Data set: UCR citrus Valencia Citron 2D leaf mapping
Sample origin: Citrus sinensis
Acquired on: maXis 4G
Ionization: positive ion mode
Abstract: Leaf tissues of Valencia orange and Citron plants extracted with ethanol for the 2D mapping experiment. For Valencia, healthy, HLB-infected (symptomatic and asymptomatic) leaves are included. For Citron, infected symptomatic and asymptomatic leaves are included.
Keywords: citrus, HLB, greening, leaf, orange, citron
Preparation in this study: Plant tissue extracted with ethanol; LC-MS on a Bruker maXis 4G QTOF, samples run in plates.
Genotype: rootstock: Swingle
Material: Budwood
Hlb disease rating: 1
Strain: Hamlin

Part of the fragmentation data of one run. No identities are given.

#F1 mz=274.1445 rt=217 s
strong (>30%): 234.951 229.085 231.057 229.998 257.969
medium (5-30%): 230.062 250.129 186.934 252.964 227.079 259.092 260.046 216.941 202.040 266.095 123.113 150.896 169.064

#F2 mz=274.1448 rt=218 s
strong (>30%): 234.955 252.963
medium (5-30%): 198.931 229.088 231.055 177.051 216.938 203.056 220.078 259.935 193.059 165.061 218.075 261.074 230.092 231.933 259.054 229.987

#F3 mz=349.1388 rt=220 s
strong (>30%): 272.080 315.081 91.098 260.090 331.099 284.126 279.144 345.748 149.011 249.131 131.072 203.018 206.072 281.057 257.080 153.125 313.160 285.124

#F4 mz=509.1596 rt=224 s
strong (>30%): 281.081
medium (5-30%): 251.073 282.089 299.104 349.144 386.107 506.664 494.718 107.080 215.064 251.975 488.182 267.211 272.116 277.131 339.009 424.105 396.848

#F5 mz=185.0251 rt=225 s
strong (>30%): 179.048
medium (5-30%): 142.987 163.115 161.037 152.030 97.996 143.071 143.981 155.055 182.053 128.067 133.981 170.041 170.021 84.959 117.977 173.043 148.029

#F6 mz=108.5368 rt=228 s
strong (>30%): 96.009
medium (5-30%): 87.002 86.006 99.014

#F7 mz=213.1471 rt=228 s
strong (>30%): 213.147 133.978 162.007 125.985
medium (5-30%): 102.971 142.986 172.974 164.966 154.959 179.053 187.099 109.099 209.004 184.970

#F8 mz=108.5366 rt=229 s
strong (>30%): 87.005 96.010
medium (5-30%): 95.011 99.007

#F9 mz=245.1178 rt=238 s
strong (>30%): 245.120 189.056
medium (5-30%): 219.081 210.075 190.058 131.048 183.076 191.044 197.019 83.060 141.087 229.081 189.021 234.995 221.033 241.976 154.079 231.998

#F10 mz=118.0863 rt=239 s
strong (>30%): 118.086
medium (5-30%): 100.111

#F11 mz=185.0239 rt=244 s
strong (>30%): 161.041 182.065 170.037 179.045 152.022 124.996
medium (5-30%): 124.975 132.129 155.982 133.040 163.962 162.042 176.020 142.977 174.963 176.980 181.953 174.982

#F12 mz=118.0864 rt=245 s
strong (>30%): 118.086
medium (5-30%): 97.001

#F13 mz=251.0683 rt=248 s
strong (>30%): 251.071
medium (5-30%): 234.937 218.122 191.146 201.944 246.102 149.012 209.932 125.020 235.125 227.955 230.934 193.096

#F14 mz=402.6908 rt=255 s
strong (>30%): 402.691
medium (5-30%): 130.066
weak (<5%): 388.691 338.163 389.199 353.162 331.151 339.141 338.662 173.078 395.704 300.092 170.063 331.651 353.676 360.184 340.168 374.179

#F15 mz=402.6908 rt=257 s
strong (>30%): 402.692
medium (5-30%): 130.068 388.692 338.163 306.047
weak (<5%): 170.053 368.887 160.063 382.379 153.062 186.049 367.393 295.129 338.678 340.844 181.029 303.170 375.021

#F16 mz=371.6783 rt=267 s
strong (>30%): 371.679
medium (5-30%): 362.670 349.665 327.162
weak (<5%): 328.152 341.161 335.670 230.108 326.650 171.050 313.166 362.904 330.101 224.097 193.087 288.091 196.067 320.658

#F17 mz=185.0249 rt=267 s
strong (>30%): 170.043
medium (5-30%): 162.006 161.037 125.986 170.022 125.120 130.070 172.967 182.076 133.980 163.115 115.055 143.981 160.977 183.090 162.920 174.986 155.974

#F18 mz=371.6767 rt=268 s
strong (>30%): 371.676
medium (5-30%): 327.163 343.106 340.661
weak (<5%): 233.050 330.165 276.932 304.369 349.876 356.907 267.136 354.880 363.168 270.119 268.135 330.048 241.048 262.127

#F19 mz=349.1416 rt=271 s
strong (>30%): 349.145
medium (5-30%): 187.076 320.042 302.906 213.155 244.946 236.976 268.904 298.887 305.120 233.159 325.095 346.940 303.051 322.890 269.004 315.069 259.097

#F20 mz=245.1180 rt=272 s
strong (>30%): 245.121 189.055 219.072
medium (5-30%): 131.050 187.035 224.049 234.952 228.078 217.092 231.088 239.935 233.095 200.084 214.070 228.239 227.128 230.055 148.000

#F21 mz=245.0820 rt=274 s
strong (>30%): 245.078 189.055
medium (5-30%): 191.038 175.038 159.046 203.030 203.053 189.093 131.055 147.042 230.068 212.926 229.082 121.032 163.034 227.076 119.051 230.020

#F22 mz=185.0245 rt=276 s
strong (>30%): 179.044 170.039 161.042 172.966 176.024 151.986 126.035 168.117 129.073 154.030 155.094 163.962
medium (5-30%): 89.041 152.035 96.994 163.031 171.832 137.036

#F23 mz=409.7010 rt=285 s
strong (>30%): 409.696
medium (5-30%): 354.878 217.076 331.155 388.895 345.661 375.087 181.085 317.911 360.676 269.926 329.971 383.937 400.909 212.087 305.088 327.119 350.879

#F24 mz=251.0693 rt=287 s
strong (>30%): 251.073
medium (5-30%): 215.944 157.100 202.956 247.205 170.098 218.075 210.064 218.127 215.906 246.934 109.097 113.062 194.954 196.954 180.985 209.958 158.903

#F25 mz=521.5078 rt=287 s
strong (>30%): 507.499 498.486
medium (5-30%): 509.612 281.087 509.999 498.998 481.116 350.178 358.856 229.920 501.864 207.062 518.516 96.014 413.899 427.422 442.484 212.923

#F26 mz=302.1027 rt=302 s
strong (>30%): 302.106
medium (5-30%): 269.067 281.080 287.083 272.056 259.100 244.060 258.924 214.046 260.101 266.064 293.884 138.095 219.098 300.081 231.928 137.131 194.045

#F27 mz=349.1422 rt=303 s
strong (>30%): 349.147
medium (5-30%): 329.896 347.190 347.094 327.115 225.924 303.894 315.969 270.904 300.868 227.067 241.944 297.900 85.065 230.922 258.082 307.047 221.043

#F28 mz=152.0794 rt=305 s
strong (>30%): 152.077 138.026 138.069 142.067 117.032 135.940 132.045 140.057 149.007
medium (5-30%): 111.010 139.980 134.930

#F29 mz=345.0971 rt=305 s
strong (>30%): 345.100
medium (5-30%): 330.071 125.057 284.078 177.055 289.293 199.033 158.963 201.022 212.919 161.048 271.870 320.382 83.086 323.210 327.159 165.017 208.059

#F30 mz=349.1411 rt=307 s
strong (>30%): 349.140
medium (5-30%): 234.907 322.887 333.027 324.074 330.381 155.983 105.050 347.083 281.013 281.885 304.885 301.083 104.107 314.833 329.882 170.016 338.977
